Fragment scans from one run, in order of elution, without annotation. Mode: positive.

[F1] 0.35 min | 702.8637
90.9772 : 420
158.9642 : 508
226.9515 : 999
294.9394 : 42
362.9261 : 185
430.9130 : 37

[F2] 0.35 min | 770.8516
90.9772 : 397
158.9641 : 463
226.9515 : 999
294.9388 : 43
362.9265 : 217
430.9148 : 86

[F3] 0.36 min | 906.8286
90.9772 : 312
158.9641 : 446
226.9515 : 999
283.2639 : 68
294.9380 : 40
311.2956 : 23
362.9264 : 192
430.9155 : 216
498.9015 : 31

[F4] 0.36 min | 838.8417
90.9772 : 323
158.9642 : 424
226.9516 : 999
294.9395 : 35
362.9267 : 243
430.9133 : 166
498.9016 : 28

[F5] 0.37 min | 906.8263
90.9772 : 292
91.9463 : 23
158.9641 : 425
226.9515 : 999
283.2628 : 36
294.9398 : 45
311.2950 : 24
362.9257 : 215
430.9132 : 168
498.9026 : 41

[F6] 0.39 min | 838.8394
90.9772 : 322
158.9641 : 469
226.9516 : 999
294.9398 : 45
362.9261 : 201
430.9139 : 184
498.9013 : 24

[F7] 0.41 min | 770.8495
90.9771 : 332
158.9641 : 457
226.9515 : 999
294.9380 : 41
362.9264 : 184
430.9133 : 98

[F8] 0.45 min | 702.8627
90.9772 : 400
158.9642 : 525
226.9516 : 999
294.9388 : 47
362.9263 : 191
430.9142 : 48

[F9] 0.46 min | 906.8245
90.9772 : 292
158.9641 : 440
226.9516 : 999
283.2632 : 23
294.9406 : 31
362.9258 : 221
430.9138 : 157
498.9012 : 31

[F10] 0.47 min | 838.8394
90.9772 : 296
158.9641 : 415
226.9515 : 999
294.9383 : 37
362.9263 : 242
430.9139 : 158

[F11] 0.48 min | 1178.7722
90.9772 : 213
158.9641 : 405
226.9515 : 999
252.1183 : 37
283.2276 : 48
362.9258 : 247
396.1588 : 43
430.9123 : 181
498.8996 : 64
566.8923 : 56
717.6960 : 43
902.2797 : 41
1152.3993 : 47

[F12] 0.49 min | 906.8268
90.9772 : 299
158.9641 : 412
226.9516 : 999
283.2634 : 28
294.9396 : 35
362.9262 : 190
430.9138 : 193

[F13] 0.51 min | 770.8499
90.9772 : 368
158.9641 : 440
226.9515 : 999
294.9382 : 35
362.9263 : 195
430.9135 : 95

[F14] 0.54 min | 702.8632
90.9772 : 379
158.9642 : 506
226.9515 : 999
294.9391 : 41
362.9263 : 178
430.9147 : 45

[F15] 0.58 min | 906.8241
90.9771 : 313
158.9641 : 456
226.9514 : 999
283.2623 : 30
294.9401 : 49
311.2944 : 31
362.9263 : 231
430.9149 : 200
498.9015 : 26
634.8088 : 20

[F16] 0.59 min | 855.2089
90.9775 : 101
91.0582 : 170
158.9649 : 114
226.9531 : 206
285.0084 : 68
287.0089 : 93
289.0068 : 62
357.0683 : 114
358.0696 : 81
412.9005 : 68
519.5234 : 66
855.2055 : 999

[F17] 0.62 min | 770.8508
90.9771 : 329
158.9642 : 420
226.9515 : 999
294.9386 : 56
362.9257 : 193
430.9149 : 100

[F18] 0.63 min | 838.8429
80.9825 : 27
81.0868 : 21
83.0866 : 23
90.9772 : 371
95.0860 : 27
125.8563 : 27
158.9641 : 437
202.8763 : 27
226.9516 : 999
292.9182 : 24
294.9411 : 40
362.9271 : 245
368.7001 : 28
430.9156 : 112
527.7727 : 26
565.5177 : 30
692.5560 : 25

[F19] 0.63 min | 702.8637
90.9772 : 419
158.9642 : 504
226.9516 : 999
294.9391 : 53
362.9260 : 181
430.9132 : 47

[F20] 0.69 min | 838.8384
90.9772 : 301
158.9641 : 452
226.9515 : 999
294.9389 : 40
362.9263 : 210
430.9138 : 156

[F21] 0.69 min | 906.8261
90.9772 : 307
158.9641 : 438
226.9515 : 999
294.9385 : 33
362.9263 : 207
430.9139 : 179
498.9011 : 24

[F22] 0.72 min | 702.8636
90.9772 : 309
158.9642 : 422
198.0171 : 70
226.9516 : 999
294.9399 : 37
362.9261 : 183
363.1907 : 29
373.0462 : 22
420.3095 : 48
430.9163 : 47

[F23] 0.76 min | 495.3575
116.0712 : 87
140.0683 : 105
141.0712 : 33
158.0808 : 65
176.0354 : 67
184.0950 : 38
198.0173 : 89
212.1773 : 44
234.0018 : 29
418.2983 : 46
427.1729 : 31
427.2456 : 30
436.2823 : 999
477.3692 : 129

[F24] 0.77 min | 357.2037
86.0970 : 41
118.0867 : 5
132.1019 : 26
144.1024 : 5
182.0581 : 11
182.0781 : 8
190.0505 : 26
191.0679 : 36
198.1494 : 7
231.0990 : 9
289.0410 : 9
311.1957 : 234
321.1807 : 19
339.1927 : 242
357.2031 : 999

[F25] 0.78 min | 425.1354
81.0706 : 7
82.9455 : 6
109.1016 : 7
121.1002 : 6
123.0418 : 7
140.0685 : 8
166.0861 : 7
190.0507 : 11
198.0183 : 6
213.9914 : 11
311.1959 : 120
339.1901 : 9
357.2025 : 207
365.1053 : 21
365.2047 : 12
389.1933 : 13
407.2017 : 6
425.1355 : 999

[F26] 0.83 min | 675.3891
86.0969 : 17
190.0521 : 23
243.1893 : 17
287.1951 : 141
311.1962 : 57
333.2011 : 321
357.2007 : 79
363.1880 : 19
365.2041 : 98
379.1851 : 20
387.1798 : 52
405.1893 : 105
541.2041 : 15
574.2040 : 18
626.8304 : 16
643.2051 : 22
647.2300 : 37
675.3891 : 999

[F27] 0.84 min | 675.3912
95.1082 : 17
149.9749 : 16
190.0500 : 18
287.1957 : 128
311.1952 : 29
333.2013 : 330
349.7678 : 14
357.2023 : 51
365.2070 : 76
381.2022 : 22
387.1816 : 34
389.1953 : 18
405.1855 : 65
616.2002 : 19
625.5748 : 22
647.2289 : 49
675.3898 : 999

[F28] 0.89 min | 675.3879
164.1931 : 24
169.1028 : 31
190.0509 : 52
271.1529 : 29
287.1938 : 124
333.2013 : 284
343.1781 : 31
349.1754 : 33
357.1997 : 31
365.1501 : 33
365.2055 : 62
387.1753 : 44
405.1746 : 41
482.1926 : 31
643.2073 : 39
657.4118 : 43
675.3893 : 999

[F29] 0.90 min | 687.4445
135.0422 : 15
191.0682 : 37
207.1365 : 14
257.1154 : 19
273.1098 : 75
275.1255 : 33
291.1198 : 35
319.2244 : 30
335.2197 : 19
337.2346 : 42
355.1881 : 57
357.2053 : 25
373.1984 : 170
375.2143 : 35
391.2090 : 506
587.3565 : 14
669.4298 : 17
687.4443 : 999

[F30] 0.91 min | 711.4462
264.8982 : 54
273.1110 : 82
287.1955 : 370
313.2104 : 80
314.2141 : 59
333.0046 : 52
333.2012 : 840
371.1837 : 67
373.1962 : 77
375.1904 : 93
389.1955 : 235
391.2109 : 83
555.2744 : 58
711.4418 : 999

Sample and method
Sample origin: Stachytarpheta cayennensis
Mass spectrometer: Q Exactive
Extract: methanol-water (4:1)
Method: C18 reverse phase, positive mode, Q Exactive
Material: plant
Latitude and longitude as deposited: 21.64 N, 158.07 W
Study: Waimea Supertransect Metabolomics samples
